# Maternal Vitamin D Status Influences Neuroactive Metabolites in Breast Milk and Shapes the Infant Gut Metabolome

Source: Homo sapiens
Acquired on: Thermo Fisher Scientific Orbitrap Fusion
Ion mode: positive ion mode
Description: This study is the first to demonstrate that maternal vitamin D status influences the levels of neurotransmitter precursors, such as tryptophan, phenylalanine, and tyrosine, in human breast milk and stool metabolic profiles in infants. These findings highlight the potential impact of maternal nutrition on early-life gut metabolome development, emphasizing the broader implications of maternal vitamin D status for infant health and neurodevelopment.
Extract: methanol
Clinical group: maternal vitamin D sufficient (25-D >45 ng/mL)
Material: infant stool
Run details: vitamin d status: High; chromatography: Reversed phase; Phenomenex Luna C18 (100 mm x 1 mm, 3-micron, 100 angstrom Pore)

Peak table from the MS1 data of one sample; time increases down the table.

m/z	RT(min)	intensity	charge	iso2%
372.304	8.60	1.7e4	-	-
171.102	8.64	1.9e4	-	-
390.193	8.68	3.9e4	2	-
371.301	8.72	5.7e4	-	-
371.265	8.72	1.6e4	-	-
133.076	8.74	1.7e4	-	-
391.134	8.77	1.6e4	-	-
245.077	8.77	1.5e4	-	-
371.300	8.82	5.7e4	1	-
371.366	8.82	1.5e4	-	-
371.329	8.86	5.3e4	-	-
182.985	8.87	9.7e4	-	-
129.055	8.90	1.2e5	-	-
113.071	8.92	1.8e4	-	-
371.329	8.94	4.4e4	-	-
180.096	8.97	2.2e4	-	-
371.301	8.98	6.7e4	-	-
197.103	9.00	5.5e4	-	-
100.039	9.00	1.6e4	-	-
372.304	9.00	1.5e4	-	-
129.055	9.01	1.2e5	-	-
394.134	9.02	1.8e4	-	-
280.137	9.03	1.6e4	-	-
279.134	9.05	9.4e4	-	-
382.195	9.05	2.8e4	-	-
137.082	9.09	1.9e4	-	-
196.006	9.09	1.6e4	-	-
371.266	9.10	1.7e4	-	-
261.977	9.12	4.9e4	-	-
258.006	9.12	4.5e4	-	-
127.050	9.12	3.7e4	-	-
379.032	9.12	3.5e4	-	-
260.006	9.12	1.9e4	-	-
378.024	9.15	2.7e4	-	-
440.698	9.16	8.4e4	2	-
390.685	9.16	2.7e4	2	-
371.300	9.17	5.6e4	-	-
431.693	9.17	1.7e4	-	-
262.985	9.18	1.5e4	-	-
371.300	9.23	6.0e4	1	-
243.183	9.24	2.2e4	-	-
371.365	9.24	1.7e4	-	-
311.124	9.24	7.3e4	-	-
371.301	9.27	6.4e4	-	-
371.336	9.29	2.3e4	-	-
129.066	9.32	2.5e4	-	-
117.066	9.32	1.5e4	-	-
441.393	9.34	1.8e4	-	-
371.301	9.37	6.6e4	-	-
371.329	9.43	5.8e4	-	-
284.113	9.45	3.0e4	-	-
441.190	9.45	2.5e4	2	-
493.737	9.50	2.0e4	-	-
129.055	9.51	1.1e5	-	-
217.107	9.51	2.1e4	-	-
111.092	9.54	2.4e4	-	-
129.055	9.56	1.1e5	-	-
129.055	9.63	1.1e5	-	-
371.301	9.66	6.1e4	-	-
284.124	9.67	1.6e4	-	-
238.130	9.68	2.8e4	-	-
140.082	9.69	3.5e4	-	-
126.103	9.69	3.3e4	-	-
414.357	9.70	1.7e4	-	-
253.118	9.70	1.6e4	-	-
227.103	9.71	3.5e4	-	-
204.087	9.71	1.7e4	-	-
371.300	9.75	5.8e4	1	-
129.055	9.77	1.1e5	-	-
217.105	9.77	2.3e4	-	-
316.212	9.77	1.5e4	-	-
196.126	9.77	2.4e4	-	-
371.301	9.79	5.9e4	-	-
450.221	9.80	5.5e4	2	-
371.329	9.87	5.0e4	-	-
129.055	9.87	1.1e5	-	-
221.092	9.87	3.9e4	-	-
147.065	9.89	8.0e4	-	-
159.092	9.89	5.4e4	-	-
575.404	9.89	3.5e4	1	-
130.065	9.89	3.4e4	-	-
118.065	9.89	2.9e4	-	-
611.314	9.89	1.5e4	-	-
144.081	9.89	3.4e4	-	-
237.087	9.89	2.5e4	-	-
158.096	9.89	2.4e4	-	-
206.094	9.89	2.2e4	-	-
132.081	9.89	2.2e4	-	-
204.089	9.89	1.6e4	-	-
146.060	9.90	9.4e4	-	-
371.300	9.90	7.1e4	-	-
170.060	9.91	1.9e4	-	-
225.119	9.94	1.6e4	-	-
316.175	9.94	1.5e4	-	-
408.143	9.96	2.3e4	-	-
240.181	9.97	1.3e5	1	-
247.998	9.97	2.2e4	-	-
332.181	9.97	1.9e4	-	-
321.057	9.99	2.8e4	-	-
371.329	10.02	5.2e4	-	-
